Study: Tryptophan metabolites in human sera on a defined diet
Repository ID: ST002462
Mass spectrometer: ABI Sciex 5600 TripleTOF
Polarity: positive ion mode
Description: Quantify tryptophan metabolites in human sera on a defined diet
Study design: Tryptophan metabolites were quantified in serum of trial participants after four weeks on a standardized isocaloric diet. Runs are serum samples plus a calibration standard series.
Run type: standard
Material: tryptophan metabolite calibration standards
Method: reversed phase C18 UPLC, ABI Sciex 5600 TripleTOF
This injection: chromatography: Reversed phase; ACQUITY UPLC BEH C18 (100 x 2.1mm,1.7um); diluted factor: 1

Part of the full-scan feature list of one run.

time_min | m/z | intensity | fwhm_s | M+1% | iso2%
10.35 | 327.118 | 1.6e2 | 16 | - | -
10.35 | 251.157 | 1.5e2 | 23 | - | -
10.35 | 142.102 | 1.4e2 | 28 | - | -
10.35 | 300.182 | 1.4e2 | 37 | - | -
10.35 | 270.313 | 1.4e2 | 30 | - | -
10.35 | 355.114 | 1.3e2 | 28 | - | -
10.35 | 102.963 | 1.2e2 | 32 | - | -
10.35 | 195.123 | 1.2e2 | 74 | - | -
10.35 | 203.074 | 1.2e2 | 11 | - | -
10.35 | 96.052 | 1.1e2 | 28 | - | -
10.35 | 165.082 | 1.0e2 | 28 | - | -
10.35 | 143.951 | 9.8e1 | 21 | - | -
10.35 | 122.074 | 9.7e1 | 18 | - | -
10.35 | 199.192 | 9.4e1 | 11 | - | -
10.35 | 168.087 | 8.6e1 | 30 | - | -
10.35 | 218.953 | 8.6e1 | 21 | - | -
10.35 | 214.920 | 7.9e1 | 16 | - | -
10.35 | 171.083 | 7.5e1 | 25 | - | -
10.35 | 111.054 | 7.0e1 | 18 | - | -
10.35 | 253.172 | 6.9e1 | 39 | - | -
10.35 | 209.178 | 6.0e1 | 21 | - | -
10.39 | 155.018 | 1.5e2 | 34 | - | -
10.39 | 141.083 | 7.7e1 | 23 | - | -
10.39 | 83.055 | 6.3e1 | 37 | - | -
10.39 | 87.051 | 5.4e1 | 37 | - | -
10.39 | 195.969 | 5.2e1 | 23 | - | -
10.43 | 313.185 | 2.4e2 | 25 | - | -
10.43 | 214.204 | 2.3e2 | 18 | - | -
10.43 | 234.009 | 2.0e2 | 21 | - | -
10.43 | 181.105 | 2.0e2 | 30 | - | -
10.43 | 172.996 | 1.8e2 | 46 | - | -
10.43 | 119.968 | 1.7e2 | 23 | - | -
10.43 | 160.978 | 1.7e2 | 21 | - | -
10.43 | 393.348 | 1.6e2 | 23 | - | -
10.43 | 221.179 | 1.6e2 | 53 | - | -
10.43 | 109.078 | 1.6e2 | 28 | - | -
10.43 | 253.211 | 1.5e2 | 53 | - | -
10.43 | 212.906 | 1.4e2 | 28 | - | -
10.43 | 188.075 | 1.4e2 | 53 | - | -
10.43 | 113.045 | 1.3e2 | 32 | - | -
10.43 | 115.101 | 1.3e2 | 41 | - | -
10.43 | 111.091 | 1.2e2 | 34 | - | -
10.43 | 227.162 | 1.0e2 | 18 | - | -
10.43 | 217.185 | 1.0e2 | 34 | - | -
10.43 | 134.085 | 9.0e1 | 30 | - | -
10.43 | 98.069 | 9.0e1 | 25 | - | -
10.43 | 293.175 | 8.8e1 | 23 | - | -
10.43 | 275.197 | 8.6e1 | 28 | - | -
10.47 | 163.129 | 2.1e2 | 12 | - | -
10.47 | 125.108 | 1.9e2 | 18 | - | -
10.47 | 305.198 | 1.5e2 | 23 | - | -
10.47 | 144.080 | 1.2e2 | 41 | - | -
10.47 | 172.115 | 1.1e2 | 16 | - | -
10.47 | 358.249 | 6.6e1 | 21 | - | -
10.47 | 105.963 | 6.1e1 | 32 | - | -
10.47 | 245.109 | 5.8e1 | 23 | - | -
10.47 | 253.939 | 4.7e1 | 34 | - | -
10.50 | 141.106 | 6.4e1 | 18 | - | -
10.54 | 383.345 | 1.3e2 | 28 | - | -
10.54 | 68.998 | 1.0e2 | 37 | - | -
10.54 | 153.072 | 7.1e1 | 28 | - | -
10.54 | 80.003 | 5.2e1 | 28 | - | -
10.58 | 199.114 | 2.4e2 | 37 | - | -
10.58 | 181.952 | 2.4e2 | 18 | - | -
10.58 | 131.980 | 2.1e2 | 37 | - | -
10.58 | 101.950 | 1.9e2 | 39 | - | -
10.58 | 149.108 | 1.9e2 | 39 | - | -
10.58 | 285.918 | 1.8e2 | 18 | - | -
10.58 | 87.948 | 1.8e2 | 7 | - | -
10.58 | 218.132 | 1.8e2 | 18 | - | -
10.58 | 91.513 | 1.6e2 | 16 | - | -
10.58 | 84.952 | 1.6e2 | 18 | - | -
10.58 | 336.173 | 1.5e2 | 23 | - | -
10.58 | 195.161 | 1.5e2 | 16 | - | -
10.58 | 132.078 | 1.4e2 | 32 | - | -
10.58 | 144.011 | 1.4e2 | 32 | - | -
10.58 | 200.113 | 1.3e2 | 18 | - | -
10.58 | 269.134 | 1.2e2 | 14 | - | -
10.58 | 118.949 | 1.1e2 | 11 | - | -
10.58 | 197.174 | 1.1e2 | 21 | - | -
10.58 | 83.946 | 1.0e2 | 34 | - | -
10.58 | 131.942 | 9.8e1 | 16 | - | -
10.58 | 215.117 | 9.8e1 | 9 | - | -
10.58 | 239.265 | 9.6e1 | 30 | - | -
10.58 | 112.086 | 9.6e1 | 16 | - | -
10.58 | 167.161 | 9.2e1 | 28 | - | -
10.58 | 139.976 | 7.8e1 | 25 | - | -
10.58 | 267.191 | 7.7e1 | 14 | - | -
10.58 | 311.185 | 7.5e1 | 18 | - | -
10.58 | 143.049 | 6.8e1 | 14 | - | -
10.58 | 121.075 | 6.5e1 | 21 | - | -
10.62 | 163.093 | 1.7e2 | 25 | - | -
10.62 | 67.034 | 1.6e2 | 30 | - | -
10.62 | 61.012 | 1.5e2 | 37 | - | -
10.62 | 85.001 | 1.3e2 | 37 | - | -
10.62 | 52.021 | 9.7e1 | 9 | - | -
10.62 | 113.117 | 6.7e1 | 16 | - | -
10.62 | 96.670 | 4.8e1 | 18 | - | -
10.66 | 127.976 | 1.5e2 | 9 | - | -
10.66 | 161.113 | 1.4e2 | 14 | - | -
